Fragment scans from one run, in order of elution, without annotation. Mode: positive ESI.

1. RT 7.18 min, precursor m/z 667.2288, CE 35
peak_mz | norm. int.
---: | ---:
648.818 | 100
648.046 | 49
608.674 | 78
518.489 | 71
502.254 | 77
339.253 | 71

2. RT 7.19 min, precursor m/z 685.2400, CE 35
peak_mz | norm. int.
---: | ---:
666.976 | 97
648.690 | 100
582.973 | 41
504.884 | 14
429.739 | 38

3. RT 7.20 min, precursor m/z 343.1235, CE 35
peak_mz | norm. int.
---: | ---:
334.190 | 62
329.195 | 9
327.250 | 33
326.406 | 7
324.936 | 100
315.009 | 50
307.696 | 10
299.092 | 35
283.137 | 10
279.922 | 22
265.327 | 22
255.135 | 8
236.796 | 11
205.177 | 18
203.087 | 7
162.908 | 26
127.079 | 6

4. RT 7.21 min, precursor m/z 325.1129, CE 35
peak_mz | norm. int.
---: | ---:
288.964 | 8
271.044 | 3
269.281 | 21
268.207 | 100
212.259 | 3
163.090 | 6
144.964 | 3

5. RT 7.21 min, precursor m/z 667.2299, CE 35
peak_mz | norm. int.
---: | ---:
649.402 | 29
648.790 | 52
608.102 | 100
514.980 | 29
487.301 | 48
486.102 | 17
385.296 | 50
324.678 | 16
324.055 | 17
210.213 | 50

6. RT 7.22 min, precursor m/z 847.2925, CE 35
peak_mz | norm. int.
---: | ---:
829.342 | 15
772.934 | 100

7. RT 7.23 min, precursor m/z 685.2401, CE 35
peak_mz | norm. int.
---: | ---:
649.285 | 100
429.131 | 19
310.187 | 19
240.977 | 17

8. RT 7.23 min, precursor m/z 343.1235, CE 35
peak_mz | norm. int.
---: | ---:
334.334 | 8
333.709 | 7
326.879 | 2
325.025 | 100
324.142 | 15
315.295 | 7
310.969 | 5
307.017 | 4
302.148 | 23
289.136 | 5
282.222 | 2
277.921 | 10
274.906 | 6
255.123 | 3
254.141 | 14
163.106 | 6
143.120 | 3
133.087 | 3

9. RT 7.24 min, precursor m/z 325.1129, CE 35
peak_mz | norm. int.
---: | ---:
288.947 | 4
270.987 | 3
269.242 | 18
268.200 | 100
212.069 | 3
163.079 | 4

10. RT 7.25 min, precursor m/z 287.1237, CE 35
peak_mz | norm. int.
---: | ---:
269.152 | 6
241.209 | 6
223.177 | 3
197.047 | 17
186.067 | 100
169.155 | 5
168.151 | 13

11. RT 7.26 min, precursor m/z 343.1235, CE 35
peak_mz | norm. int.
---: | ---:
334.332 | 18
327.883 | 10
325.995 | 3
324.991 | 100
324.153 | 4
315.159 | 26
307.045 | 2
306.319 | 4
302.074 | 7
279.301 | 8
275.033 | 11
274.217 | 15
268.075 | 3
211.196 | 3
204.250 | 3
163.063 | 4
112.152 | 4

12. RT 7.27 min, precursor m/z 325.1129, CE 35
peak_mz | norm. int.
---: | ---:
307.163 | 2
288.961 | 11
271.068 | 4
269.177 | 23
268.150 | 100
212.132 | 4
162.992 | 5

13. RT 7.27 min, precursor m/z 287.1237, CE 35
peak_mz | norm. int.
---: | ---:
269.191 | 5
241.238 | 6
223.106 | 3
197.090 | 17
186.060 | 100
168.115 | 13

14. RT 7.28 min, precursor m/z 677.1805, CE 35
peak_mz | norm. int.
---: | ---:
598.200 | 22
561.955 | 39
515.036 | 100
391.357 | 21
352.124 | 15
334.868 | 41

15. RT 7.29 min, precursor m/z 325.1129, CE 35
peak_mz | norm. int.
---: | ---:
306.971 | 2
288.821 | 8
270.969 | 3
269.211 | 19
268.162 | 100
227.088 | 2
212.971 | 4
212.141 | 4
163.042 | 3

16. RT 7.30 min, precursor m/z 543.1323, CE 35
peak_mz | norm. int.
---: | ---:
381.069 | 100
363.036 | 48

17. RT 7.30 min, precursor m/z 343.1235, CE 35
peak_mz | norm. int.
---: | ---:
334.315 | 18
333.245 | 32
328.899 | 3
327.914 | 3
327.187 | 4
326.170 | 15
325.346 | 43
315.280 | 7
312.233 | 4
307.030 | 8
305.239 | 12
299.321 | 11
297.204 | 7
296.364 | 6
290.308 | 3
283.208 | 16
279.778 | 2
279.094 | 4
277.973 | 17
275.175 | 3
257.047 | 2
254.239 | 11
246.154 | 22
245.178 | 100
229.246 | 6
224.256 | 6
221.765 | 8
214.120 | 9
211.041 | 37
189.215 | 3
181.033 | 4
164.134 | 4
156.186 | 2
135.984 | 5
129.835 | 6
109.069 | 3

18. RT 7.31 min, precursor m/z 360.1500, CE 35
peak_mz | norm. int.
---: | ---:
346.037 | 50
345.013 | 98
344.004 | 100
342.842 | 33
342.168 | 52
341.125 | 52
331.052 | 11
328.022 | 7
321.927 | 6
315.187 | 14
314.188 | 19
306.111 | 8
300.232 | 7
272.110 | 83
263.072 | 7
261.841 | 9
259.066 | 8
247.078 | 7
246.212 | 24
245.256 | 13
244.222 | 58
229.058 | 22
228.007 | 37
227.028 | 74
226.224 | 37
222.258 | 12
215.107 | 8
200.241 | 10
199.241 | 14
198.243 | 8
189.149 | 7
184.144 | 15
176.110 | 8
147.194 | 11
132.125 | 10
127.032 | 6

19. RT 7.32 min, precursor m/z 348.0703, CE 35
peak_mz | norm. int.
---: | ---:
136.115 | 100
119.143 | 6

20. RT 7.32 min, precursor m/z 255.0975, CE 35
peak_mz | norm. int.
---: | ---:
123.121 | 100

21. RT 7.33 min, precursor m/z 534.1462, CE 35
peak_mz | norm. int.
---: | ---:
516.137 | 5
515.517 | 4
414.019 | 24
405.343 | 2
402.276 | 3
372.195 | 2
358.138 | 100
340.144 | 3
322.067 | 7
304.165 | 11
292.171 | 11
286.018 | 4
274.170 | 6
261.992 | 3
238.132 | 25
220.151 | 9
196.137 | 95
192.122 | 9
174.183 | 3
150.194 | 5

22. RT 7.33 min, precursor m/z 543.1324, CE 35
peak_mz | norm. int.
---: | ---:
381.056 | 100
363.037 | 31

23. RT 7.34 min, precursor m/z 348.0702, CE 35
peak_mz | norm. int.
---: | ---:
136.117 | 100
119.050 | 5

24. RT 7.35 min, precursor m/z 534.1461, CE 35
peak_mz | norm. int.
---: | ---:
516.028 | 12
414.045 | 32
358.150 | 88
339.977 | 7
322.048 | 6
304.092 | 10
292.077 | 12
285.923 | 2
274.196 | 4
260.985 | 2
258.260 | 2
238.142 | 29
220.042 | 6
207.986 | 3
196.205 | 100
192.112 | 2
174.133 | 4
150.114 | 3

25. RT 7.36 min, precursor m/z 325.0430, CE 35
peak_mz | norm. int.
---: | ---:
269.232 | 21
268.123 | 100
227.044 | 2
213.112 | 7
212.272 | 6
207.211 | 8
204.111 | 4
112.080 | 3

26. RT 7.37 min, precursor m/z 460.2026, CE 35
peak_mz | norm. int.
---: | ---:
443.061 | 3
442.260 | 4
441.651 | 11
416.253 | 2
411.319 | 5
358.385 | 4
342.672 | 6
329.766 | 4
328.147 | 4
324.744 | 62
306.937 | 10
297.937 | 100
297.206 | 15
288.857 | 39
280.163 | 67
271.062 | 3
246.133 | 6
245.128 | 34
244.061 | 3
230.138 | 4
217.231 | 2
163.054 | 10
145.057 | 37

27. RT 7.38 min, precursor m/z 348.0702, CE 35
peak_mz | norm. int.
---: | ---:
136.097 | 100

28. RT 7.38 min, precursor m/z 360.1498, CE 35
peak_mz | norm. int.
---: | ---:
351.388 | 11
346.125 | 22
345.026 | 36
344.086 | 51
343.003 | 52
342.296 | 41
341.170 | 17
331.059 | 4
329.315 | 3
328.263 | 6
324.782 | 100
314.234 | 4
306.927 | 19
300.173 | 4
288.907 | 25
276.929 | 2
276.295 | 7
272.088 | 15
258.927 | 7
245.187 | 4
244.193 | 3
243.219 | 2
228.039 | 4
227.129 | 2
226.181 | 5
198.064 | 5
197.142 | 7
196.175 | 5
179.967 | 4
173.073 | 2
162.986 | 10
147.156 | 3
145.081 | 8
129.035 | 2
127.124 | 9

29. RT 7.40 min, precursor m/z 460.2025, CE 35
peak_mz | norm. int.
---: | ---:
441.891 | 5
358.141 | 5
343.174 | 2
331.154 | 4
328.257 | 3
324.773 | 77
298.041 | 100
289.085 | 35
280.201 | 98
278.876 | 6
270.933 | 8
259.046 | 14
258.209 | 6
252.962 | 4
247.078 | 2
244.234 | 5
235.267 | 2
181.207 | 2
163.146 | 24
145.031 | 24

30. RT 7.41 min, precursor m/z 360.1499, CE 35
peak_mz | norm. int.
---: | ---:
350.266 | 3
346.112 | 23
345.050 | 19
344.073 | 49
342.882 | 49
342.175 | 30
341.168 | 6
331.185 | 7
328.128 | 6
324.892 | 100
324.103 | 19
323.005 | 4
316.279 | 2
307.342 | 2
306.689 | 10
297.147 | 3
288.711 | 28
277.008 | 2
271.721 | 12
270.853 | 3
258.812 | 9
246.207 | 3
244.208 | 3
227.142 | 3
212.081 | 2
199.215 | 2
198.064 | 4
163.033 | 11
145.057 | 8
127.106 | 9

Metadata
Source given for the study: Spinacia oleracea
Instrument: LTQ-FT (Thermo Fisher Scientific)
Run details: organism: Spinacia oleracea; tissue: leaf; treatment: UV cut film; cultivar: Wasesaradaakari
